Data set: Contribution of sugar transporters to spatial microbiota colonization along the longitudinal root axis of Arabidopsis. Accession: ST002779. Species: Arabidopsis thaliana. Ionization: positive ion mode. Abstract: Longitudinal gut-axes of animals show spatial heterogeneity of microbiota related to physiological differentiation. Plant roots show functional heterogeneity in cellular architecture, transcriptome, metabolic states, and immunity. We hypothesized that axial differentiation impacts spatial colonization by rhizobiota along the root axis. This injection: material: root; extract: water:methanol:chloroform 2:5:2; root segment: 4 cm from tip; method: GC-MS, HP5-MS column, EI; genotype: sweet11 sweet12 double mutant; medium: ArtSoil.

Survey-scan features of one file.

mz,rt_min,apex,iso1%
216.0,12.13,1.2e3,-
187.0,12.14,1.1e3,-
113.0,12.17,1.3e3,-
114.0,12.17,1.3e3,-
219.0,12.17,1.4e3,-
320.1,12.17,1.2e3,-
348.1,12.18,7.2e3,31
84.0,12.18,6.1e3,-
129.0,12.18,5.4e3,-
218.1,12.18,4.6e3,-
258.0,12.18,3.1e3,29
245.1,12.18,1.6e3,-
364.1,12.18,1.4e3,-
174.0,12.18,1.3e3,-
274.0,12.18,1.2e3,-
100.0,12.18,4.4e3,-
363.1,12.18,3.2e3,-
204.0,12.18,3.1e3,-
140.0,12.18,1.8e3,-
202.0,12.18,1.1e3,-
203.0,12.18,1.1e3,-
221.0,12.18,1.9e3,-
101.0,12.18,1.7e3,-
205.0,12.18,1.1e3,-
217.1,12.19,5.7e3,-
262.1,12.22,5.9e3,-
267.1,12.22,4.5e3,29
223.0,12.22,3.4e3,22
193.0,12.22,2.4e3,-
282.0,12.22,1.3e3,-
263.1,12.23,1.8e3,31
191.0,12.25,1.6e3,-
129.0,12.25,2.9e3,-
204.0,12.25,1.2e3,-
217.1,12.25,3.3e3,-
116.0,12.25,2.1e3,-
186.0,12.27,1.1e3,-
68.0,12.27,1.6e3,-
62.9,12.27,1.3e3,-
98.0,12.27,1.2e3,-
266.0,12.27,1.0e3,-
170.0,12.27,2.3e3,-
62.0,12.27,2.1e3,-
110.0,12.28,6.8e3,-
185.1,12.28,6.6e3,-
108.1,12.28,4.4e3,-
82.1,12.28,3.6e3,-
80.0,12.28,3.5e3,-
136.1,12.28,3.2e3,-
94.0,12.28,3.1e3,-
81.1,12.28,3.0e3,-
93.0,12.28,2.6e3,-
100.0,12.28,2.6e3,-
122.0,12.28,2.3e3,-
95.0,12.28,2.2e3,-
119.0,12.28,1.6e3,-
138.1,12.28,7.6e3,15
83.1,12.28,5.0e3,-
97.0,12.28,3.7e3,-
67.0,12.28,2.8e3,-
109.0,12.28,1.7e3,-
145.0,12.28,1.3e3,-
231.1,12.30,2.2e3,-
180.0,12.32,1.3e3,-
188.1,12.33,6.1e3,-
216.0,12.33,2.7e3,-
231.0,12.33,1.4e3,-
218.0,12.34,1.6e3,-
189.0,12.34,1.5e3,-
303.1,12.34,1.4e3,-
172.0,12.34,1.3e3,-
141.0,12.34,1.2e3,-
286.1,12.34,2.1e3,31
176.0,12.34,1.6e3,-
333.1,12.34,1.2e3,30
175.1,12.35,3.7e3,-
197.1,12.35,2.5e3,-
86.0,12.35,2.3e3,-
204.1,12.35,2.1e3,-
89.0,12.35,2.1e3,-
197.0,12.35,3.1e3,-
205.0,12.35,1.1e3,-
355.0,12.35,1.4e3,-
198.0,12.35,1.0e3,-
221.0,12.36,1.9e3,-
377.1,12.37,5.0e3,23
84.0,12.37,1.7e3,-
397.2,12.37,5.5e3,35
145.0,12.37,1.9e3,-
285.0,12.37,1.0e3,-
215.0,12.38,1.1e3,-
117.0,12.38,7.9e3,-
129.0,12.38,4.3e3,-
132.0,12.38,3.7e3,-
226.0,12.38,1.1e3,-
257.1,12.38,6.6e3,27
211.0,12.40,2.1e3,-
66.9,12.40,1.7e3,-
283.0,12.41,1.4e3,-
214.2,12.44,6.4e3,20
116.0,12.44,1.9e3,-
356.1,12.45,1.5e3,-
189.1,12.46,2.0e3,19
341.9,12.46,1.0e3,-
341.0,12.46,2.4e3,-
295.0,12.46,1.2e3,30
591.2,12.47,1.8e3,-
403.0,12.47,1.7e3,32
221.1,12.47,7.2e3,27
326.1,12.47,2.7e3,-
592.2,12.47,1.2e3,57
326.9,12.47,2.0e3,-
271.0,12.48,4.5e3,22
207.9,12.48,1.1e3,-
169.0,12.48,1.1e3,-
401.0,12.49,3.5e3,-
266.9,12.49,1.8e3,-
283.0,12.49,1.2e3,-
401.9,12.49,1.7e3,-
415.0,12.50,1.7e3,-
281.0,12.50,5.2e3,30
416.0,12.50,1.0e3,-
245.1,12.50,3.4e3,27
231.0,12.51,1.4e3,-
257.1,12.51,1.0e3,-
205.0,12.55,1.2e3,-
243.0,12.55,1.2e3,-
185.0,12.56,1.1e3,-
307.1,12.63,2.0e3,32
217.1,12.64,4.8e3,-
313.0,12.64,1.0e3,-
416.1,12.65,1.1e3,-
245.0,12.66,2.0e3,-
189.0,12.67,3.2e3,-
190.0,12.67,2.4e3,-
204.0,12.67,1.8e3,-
114.0,12.67,1.7e3,-
172.0,12.67,1.2e3,-
169.0,12.67,1.1e3,-
117.0,12.67,8.1e3,-
74.1,12.67,6.2e3,-
218.1,12.67,6.2e3,-
202.0,12.67,5.2e3,-
100.0,12.67,4.9e3,-
258.1,12.67,3.6e3,-
159.0,12.67,3.3e3,-
115.0,12.67,3.2e3,-
215.0,12.67,2.3e3,-
118.0,12.67,2.2e3,-
243.0,12.67,2.1e3,-
333.1,12.67,2.1e3,33
128.0,12.67,2.0e3,-
348.1,12.67,1.7e3,35
305.1,12.67,1.7e3,-
203.0,12.67,1.7e3,-
216.0,12.67,1.6e3,-
84.0,12.67,1.2e3,-
316.1,12.67,1.1e3,-
213.1,12.67,2.9e3,-
219.1,12.67,2.1e3,-
174.0,12.67,1.2e3,-
259.0,12.67,1.2e3,-
408.1,12.67,1.0e3,43
246.0,12.68,1.3e3,-
144.0,12.68,1.2e3,-
271.0,12.68,5.1e3,21
221.0,12.69,1.7e3,-
451.0,12.69,1.1e3,30
169.0,12.73,1.1e3,-
83.0,12.74,1.8e3,-
175.0,12.74,1.1e3,-
174.1,12.75,4.5e3,-
153.0,12.78,1.2e3,-
155.0,12.79,3.1e3,-
197.1,12.79,6.3e3,21
212.1,12.79,3.7e3,-
276.0,12.81,1.2e3,-
307.1,12.82,7.6e3,31
205.0,12.82,2.0e3,-
277.1,12.82,1.6e3,-
189.0,12.82,3.0e3,-
160.0,12.82,1.7e3,-
191.0,12.83,1.8e3,-
169.0,12.83,1.3e3,-
187.0,12.83,1.7e3,-
313.0,12.83,1.4e3,-
239.0,12.83,1.5e3,-
303.0,12.83,1.2e3,-
416.2,12.84,1.9e3,35
204.0,12.84,2.2e3,-
90.0,12.85,3.3e3,-
139.0,12.85,1.3e3,-
230.0,12.85,1.2e3,-
83.0,12.86,3.4e3,-
157.1,12.86,3.3e3,-
84.0,12.86,3.2e3,-
158.0,12.86,2.1e3,-
229.1,12.86,2.0e3,-
172.0,12.86,1.2e3,-
257.0,12.86,1.2e3,-
